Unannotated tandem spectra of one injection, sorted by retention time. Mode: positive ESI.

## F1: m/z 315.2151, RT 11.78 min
peak_mz 315.214; int 1.000,
peak_mz 173.082; int 0.572,
peak_mz 198.091; int 0.495,
peak_mz 172.076; int 0.344,
peak_mz 212.107; int 0.200,
peak_mz 130.064; int 0.179,
peak_mz 144.079; int 0.178

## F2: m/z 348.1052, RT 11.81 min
peak_mz 348.105; int 1.000,
peak_mz 318.058; int 0.449,
peak_mz 332.074; int 0.432,
peak_mz 333.080; int 0.324,
peak_mz 319.061; int 0.073,
peak_mz 300.047; int 0.031,
peak_mz 272.052; int 0.027

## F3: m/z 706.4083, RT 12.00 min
peak_mz 706.405; int 1.000,
peak_mz 630.389; int 0.631,
peak_mz 631.395; int 0.305,
peak_mz 223.168; int 0.065,
peak_mz 632.397; int 0.059,
peak_mz 510.333; int 0.044,
peak_mz 123.066; int 0.033

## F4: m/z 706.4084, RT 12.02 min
peak_mz 706.405; int 1.000,
peak_mz 630.389; int 0.584,
peak_mz 631.394; int 0.319,
peak_mz 632.399; int 0.052,
peak_mz 206.114; int 0.037,
peak_mz 510.334; int 0.031,
peak_mz 123.064; int 0.025

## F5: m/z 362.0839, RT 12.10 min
peak_mz 362.086; int 1.000,
peak_mz 346.054; int 0.482,
peak_mz 318.059; int 0.323,
peak_mz 347.058; int 0.293,
peak_mz 319.063; int 0.108,
peak_mz 348.060; int 0.091,
peak_mz 302.060; int 0.049

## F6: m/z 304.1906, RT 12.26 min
peak_mz 167.033; int 1.000,
peak_mz 185.044; int 0.363,
peak_mz 120.044; int 0.173,
peak_mz 251.163; int 0.125,
peak_mz 279.194; int 0.111,
peak_mz 302.211; int 0.104,
peak_mz 289.179; int 0.095,
peak_mz 141.054; int 0.058,
peak_mz 138.056; int 0.048,
peak_mz 113.060; int 0.046

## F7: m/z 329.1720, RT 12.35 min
peak_mz 329.171; int 1.000,
peak_mz 302.144; int 0.030

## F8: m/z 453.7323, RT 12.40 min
peak_mz 120.044; int 1.000,
peak_mz 302.142; int 0.172,
peak_mz 284.132; int 0.167,
peak_mz 153.127; int 0.153,
peak_mz 320.153; int 0.131,
peak_mz 290.175; int 0.107,
peak_mz 162.055; int 0.086,
peak_mz 121.047; int 0.066,
peak_mz 209.084; int 0.055,
peak_mz 272.165; int 0.045

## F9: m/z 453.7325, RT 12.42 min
peak_mz 120.044; int 1.000,
peak_mz 153.127; int 0.188,
peak_mz 284.133; int 0.178,
peak_mz 302.142; int 0.149,
peak_mz 320.153; int 0.140,
peak_mz 290.174; int 0.110,
peak_mz 162.055; int 0.104,
peak_mz 121.047; int 0.067,
peak_mz 209.086; int 0.066,
peak_mz 228.176; int 0.048

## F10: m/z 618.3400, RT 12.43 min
peak_mz 312.157; int 1.000,
peak_mz 329.172; int 0.382,
peak_mz 313.160; int 0.164,
peak_mz 330.177; int 0.068,
peak_mz 347.184; int 0.040,
peak_mz 328.229; int 0.039,
peak_mz 302.142; int 0.028,
peak_mz 120.045; int 0.023

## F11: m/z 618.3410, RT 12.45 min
peak_mz 312.157; int 1.000,
peak_mz 329.172; int 0.370,
peak_mz 313.161; int 0.192,
peak_mz 330.175; int 0.107,
peak_mz 328.226; int 0.067,
peak_mz 347.183; int 0.047,
peak_mz 120.045; int 0.028

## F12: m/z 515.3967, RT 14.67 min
peak_mz 350.258; int 1.000,
peak_mz 231.143; int 0.461,
peak_mz 515.396; int 0.413,
peak_mz 350.759; int 0.383,
peak_mz 112.028; int 0.344,
peak_mz 223.049; int 0.281,
peak_mz 387.243; int 0.247,
peak_mz 295.195; int 0.199,
peak_mz 131.001; int 0.194,
peak_mz 313.206; int 0.153

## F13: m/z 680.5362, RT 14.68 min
peak_mz 353.266; int 1.000,
peak_mz 350.258; int 0.476,
peak_mz 515.395; int 0.223,
peak_mz 350.759; int 0.195,
peak_mz 354.269; int 0.156,
peak_mz 515.897; int 0.144,
peak_mz 231.143; int 0.089,
peak_mz 351.261; int 0.052,
peak_mz 516.399; int 0.048

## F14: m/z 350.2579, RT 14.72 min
peak_mz 350.258; int 1.000,
peak_mz 131.001; int 0.409,
peak_mz 295.194; int 0.382,
peak_mz 313.205; int 0.239,
peak_mz 112.028; int 0.203,
peak_mz 239.236; int 0.151,
peak_mz 331.217; int 0.148,
peak_mz 231.143; int 0.134,
peak_mz 313.274; int 0.130,
peak_mz 149.011; int 0.104

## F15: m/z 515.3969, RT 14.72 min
peak_mz 350.258; int 1.000,
peak_mz 231.143; int 0.429,
peak_mz 515.395; int 0.413,
peak_mz 350.759; int 0.396,
peak_mz 112.028; int 0.342,
peak_mz 295.194; int 0.252,
peak_mz 223.049; int 0.242,
peak_mz 387.242; int 0.208,
peak_mz 313.205; int 0.168,
peak_mz 131.002; int 0.160

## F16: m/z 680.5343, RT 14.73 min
peak_mz 353.266; int 1.000,
peak_mz 350.258; int 0.481,
peak_mz 515.396; int 0.219,
peak_mz 350.759; int 0.209,
peak_mz 515.898; int 0.154,
peak_mz 354.269; int 0.149,
peak_mz 231.143; int 0.087,
peak_mz 351.260; int 0.051,
peak_mz 516.398; int 0.049

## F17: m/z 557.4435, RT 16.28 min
peak_mz 378.289; int 1.000,
peak_mz 245.159; int 0.848,
peak_mz 557.443; int 0.824,
peak_mz 378.791; int 0.452,
peak_mz 112.028; int 0.318,
peak_mz 323.226; int 0.308,
peak_mz 223.049; int 0.268,
peak_mz 415.274; int 0.236,
peak_mz 341.237; int 0.199,
peak_mz 131.001; int 0.170

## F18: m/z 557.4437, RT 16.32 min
peak_mz 378.289; int 1.000,
peak_mz 557.441; int 0.875,
peak_mz 245.158; int 0.875,
peak_mz 378.789; int 0.454,
peak_mz 112.028; int 0.331,
peak_mz 323.224; int 0.284,
peak_mz 415.273; int 0.263,
peak_mz 223.049; int 0.260,
peak_mz 341.236; int 0.222,
peak_mz 131.001; int 0.156

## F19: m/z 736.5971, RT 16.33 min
peak_mz 381.297; int 1.000,
peak_mz 378.289; int 0.308,
peak_mz 382.300; int 0.204,
peak_mz 557.443; int 0.165,
peak_mz 378.791; int 0.137,
peak_mz 557.944; int 0.112,
peak_mz 245.159; int 0.044,
peak_mz 558.446; int 0.042,
peak_mz 379.291; int 0.032

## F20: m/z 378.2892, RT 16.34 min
peak_mz 378.288; int 1.000,
peak_mz 131.001; int 0.941,
peak_mz 323.225; int 0.653,
peak_mz 112.028; int 0.515,
peak_mz 341.235; int 0.478,
peak_mz 223.049; int 0.403,
peak_mz 341.305; int 0.321,
peak_mz 359.245; int 0.230,
peak_mz 149.012; int 0.207,
peak_mz 95.085; int 0.205

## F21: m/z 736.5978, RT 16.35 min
peak_mz 381.297; int 1.000,
peak_mz 378.289; int 0.290,
peak_mz 382.301; int 0.210,
peak_mz 557.442; int 0.160,
peak_mz 378.790; int 0.120,
peak_mz 557.943; int 0.108,
peak_mz 558.444; int 0.049,
peak_mz 245.159; int 0.036,
peak_mz 379.292; int 0.032

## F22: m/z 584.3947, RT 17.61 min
peak_mz 262.215; int 1.000,
peak_mz 263.219; int 0.217,
peak_mz 584.393; int 0.210,
peak_mz 244.205; int 0.107,
peak_mz 232.205; int 0.103,
peak_mz 289.180; int 0.094,
peak_mz 146.096; int 0.071,
peak_mz 206.188; int 0.060,
peak_mz 290.211; int 0.051,
peak_mz 245.213; int 0.042

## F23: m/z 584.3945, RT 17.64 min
peak_mz 262.216; int 1.000,
peak_mz 263.220; int 0.175,
peak_mz 584.392; int 0.168,
peak_mz 232.206; int 0.102,
peak_mz 244.206; int 0.095,
peak_mz 289.179; int 0.080,
peak_mz 206.190; int 0.059,
peak_mz 290.211; int 0.052,
peak_mz 146.096; int 0.052,
peak_mz 245.212; int 0.035

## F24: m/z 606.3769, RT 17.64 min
peak_mz 606.375; int 1.000,
peak_mz 244.206; int 0.646,
peak_mz 345.166; int 0.260,
peak_mz 245.210; int 0.131,
peak_mz 262.217; int 0.105,
peak_mz 356.219; int 0.077,
peak_mz 311.160; int 0.045,
peak_mz 346.170; int 0.039,
peak_mz 401.192; int 0.030,
peak_mz 218.191; int 0.027

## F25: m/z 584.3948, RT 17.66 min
peak_mz 262.217; int 1.000,
peak_mz 263.220; int 0.179,
peak_mz 584.395; int 0.159,
peak_mz 232.206; int 0.120,
peak_mz 244.208; int 0.091,
peak_mz 289.179; int 0.077,
peak_mz 206.190; int 0.063,
peak_mz 290.211; int 0.048,
peak_mz 146.097; int 0.042,
peak_mz 167.144; int 0.036

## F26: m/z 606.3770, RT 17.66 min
peak_mz 606.377; int 1.000,
peak_mz 244.206; int 0.758,
peak_mz 345.168; int 0.280,
peak_mz 245.210; int 0.137,
peak_mz 356.220; int 0.125,
peak_mz 262.218; int 0.095,
peak_mz 346.171; int 0.048,
peak_mz 311.163; int 0.043

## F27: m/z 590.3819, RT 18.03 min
peak_mz 590.379; int 1.000,
peak_mz 329.172; int 0.648,
peak_mz 244.206; int 0.562,
peak_mz 262.216; int 0.258,
peak_mz 340.226; int 0.115,
peak_mz 330.175; int 0.107,
peak_mz 263.221; int 0.078,
peak_mz 245.209; int 0.073,
peak_mz 311.161; int 0.046,
peak_mz 341.227; int 0.036

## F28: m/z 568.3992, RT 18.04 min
peak_mz 262.216; int 1.000,
peak_mz 263.220; int 0.184,
peak_mz 568.399; int 0.167,
peak_mz 244.206; int 0.110,
peak_mz 232.206; int 0.076,
peak_mz 167.034; int 0.067,
peak_mz 206.189; int 0.056,
peak_mz 146.097; int 0.053,
peak_mz 289.180; int 0.048,
peak_mz 290.213; int 0.036

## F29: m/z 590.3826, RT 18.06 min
peak_mz 590.382; int 1.000,
peak_mz 329.172; int 0.543,
peak_mz 244.206; int 0.488,
peak_mz 262.215; int 0.250,
peak_mz 330.175; int 0.155,
peak_mz 340.226; int 0.133,
peak_mz 245.209; int 0.068,
peak_mz 246.222; int 0.056,
peak_mz 311.163; int 0.052

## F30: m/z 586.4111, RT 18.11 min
peak_mz 264.232; int 1.000,
peak_mz 265.235; int 0.193,
peak_mz 289.181; int 0.165,
peak_mz 244.207; int 0.076,
peak_mz 208.207; int 0.058,
peak_mz 262.218; int 0.048,
peak_mz 149.023; int 0.042

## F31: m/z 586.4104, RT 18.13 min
peak_mz 264.232; int 1.000,
peak_mz 289.180; int 0.194,
peak_mz 265.236; int 0.186,
peak_mz 244.207; int 0.088,
peak_mz 208.207; int 0.085,
peak_mz 262.217; int 0.072,
peak_mz 246.220; int 0.057,
peak_mz 290.181; int 0.039,
peak_mz 149.023; int 0.039

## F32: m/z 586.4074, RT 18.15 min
peak_mz 264.232; int 1.000,
peak_mz 265.236; int 0.185,
peak_mz 289.180; int 0.155,
peak_mz 244.206; int 0.117,
peak_mz 246.222; int 0.090,
peak_mz 208.207; int 0.089,
peak_mz 149.023; int 0.054,
peak_mz 262.219; int 0.044,
peak_mz 179.070; int 0.036,
peak_mz 379.210; int 0.034

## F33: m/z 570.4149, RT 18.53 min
peak_mz 264.232; int 1.000,
peak_mz 265.236; int 0.178,
peak_mz 289.179; int 0.155,
peak_mz 246.222; int 0.071,
peak_mz 208.206; int 0.069,
peak_mz 167.033; int 0.053,
peak_mz 94.065; int 0.042

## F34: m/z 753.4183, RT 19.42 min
peak_mz 753.416; int 1.000,
peak_mz 101.071; int 0.201,
peak_mz 119.085; int 0.081,
peak_mz 463.265; int 0.043

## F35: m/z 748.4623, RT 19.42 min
peak_mz 119.085; int 1.000,
peak_mz 731.434; int 0.219,
peak_mz 732.437; int 0.104,
peak_mz 120.089; int 0.080,
peak_mz 111.044; int 0.061,
peak_mz 133.064; int 0.040,
peak_mz 733.435; int 0.039,
peak_mz 129.054; int 0.037,
peak_mz 91.053; int 0.033

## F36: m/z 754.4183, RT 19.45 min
peak_mz 101.071; int 1.000,
peak_mz 754.418; int 0.136,
peak_mz 102.074; int 0.049

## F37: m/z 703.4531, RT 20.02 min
peak_mz 703.453; int 1.000,
peak_mz 563.504; int 0.038

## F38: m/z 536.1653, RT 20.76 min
peak_mz 281.051; int 1.000,
peak_mz 299.062; int 0.526,
peak_mz 147.066; int 0.488,
peak_mz 149.045; int 0.308,
peak_mz 73.047; int 0.281,
peak_mz 503.109; int 0.261,
peak_mz 282.052; int 0.229,
peak_mz 519.140; int 0.160,
peak_mz 326.967; int 0.149,
peak_mz 536.167; int 0.136

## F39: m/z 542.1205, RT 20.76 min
peak_mz 542.121; int 1.000,
peak_mz 283.049; int 0.197,
peak_mz 147.066; int 0.086

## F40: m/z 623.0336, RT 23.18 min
peak_mz 623.032; int 1.000,
peak_mz 540.006; int 0.761,
peak_mz 393.971; int 0.387,
peak_mz 477.990; int 0.380,
peak_mz 558.018; int 0.286

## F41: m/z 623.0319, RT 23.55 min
peak_mz 623.033; int 1.000,
peak_mz 540.006; int 0.685,
peak_mz 558.016; int 0.406,
peak_mz 475.993; int 0.357,
peak_mz 331.954; int 0.320

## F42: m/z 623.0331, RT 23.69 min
peak_mz 623.031; int 1.000,
peak_mz 540.004; int 0.852,
peak_mz 475.994; int 0.381,
peak_mz 477.990; int 0.359,
peak_mz 393.969; int 0.307,
peak_mz 415.975; int 0.254

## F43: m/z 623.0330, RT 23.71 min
peak_mz 623.030; int 1.000,
peak_mz 540.006; int 0.755,
peak_mz 393.969; int 0.416,
peak_mz 477.989; int 0.347,
peak_mz 351.961; int 0.297

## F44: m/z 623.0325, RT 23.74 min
peak_mz 623.033; int 1.000,
peak_mz 540.008; int 0.887,
peak_mz 477.990; int 0.378,
peak_mz 393.970; int 0.344

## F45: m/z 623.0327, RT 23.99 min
peak_mz 623.030; int 1.000,
peak_mz 540.006; int 0.830,
peak_mz 475.991; int 0.423,
peak_mz 477.988; int 0.412,
peak_mz 393.968; int 0.359

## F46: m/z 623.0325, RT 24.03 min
peak_mz 623.032; int 1.000,
peak_mz 540.007; int 0.716,
peak_mz 393.969; int 0.384,
peak_mz 455.985; int 0.347,
peak_mz 477.991; int 0.306,
peak_mz 475.996; int 0.288,
peak_mz 413.979; int 0.200

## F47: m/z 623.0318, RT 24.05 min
peak_mz 623.034; int 1.000,
peak_mz 540.007; int 0.607,
peak_mz 477.991; int 0.480,
peak_mz 393.971; int 0.319,
peak_mz 475.995; int 0.311,
peak_mz 558.018; int 0.252,
peak_mz 413.977; int 0.230

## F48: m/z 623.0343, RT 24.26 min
peak_mz 623.033; int 1.000,
peak_mz 540.008; int 0.712,
peak_mz 477.991; int 0.416,
peak_mz 475.995; int 0.264

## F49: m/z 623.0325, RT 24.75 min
peak_mz 623.036; int 1.000,
peak_mz 540.008; int 0.982,
peak_mz 477.988; int 0.613,
peak_mz 393.971; int 0.515,
peak_mz 475.994; int 0.359,
peak_mz 413.980; int 0.355,
peak_mz 351.960; int 0.350,
peak_mz 289.944; int 0.343

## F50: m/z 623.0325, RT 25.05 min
peak_mz 623.032; int 1.000,
peak_mz 540.007; int 0.985,
peak_mz 477.987; int 0.503,
peak_mz 475.997; int 0.448,
peak_mz 558.016; int 0.408

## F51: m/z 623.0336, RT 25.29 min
peak_mz 623.034; int 1.000,
peak_mz 540.006; int 0.974,
peak_mz 393.971; int 0.453,
peak_mz 558.018; int 0.391,
peak_mz 331.954; int 0.363,
peak_mz 351.957; int 0.340

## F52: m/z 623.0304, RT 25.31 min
peak_mz 623.032; int 1.000,
peak_mz 540.004; int 0.791,
peak_mz 477.989; int 0.373

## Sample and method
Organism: Burkholderia
Instrument: impact
Strain: Burkholderia multivorans CF-1
Extract: solid-phase extraction
Medium: LB
Time: 48 h
Title: Burkholderia trimethoprim LB
Keywords: Burkholderia, Trimethoprim
Accession: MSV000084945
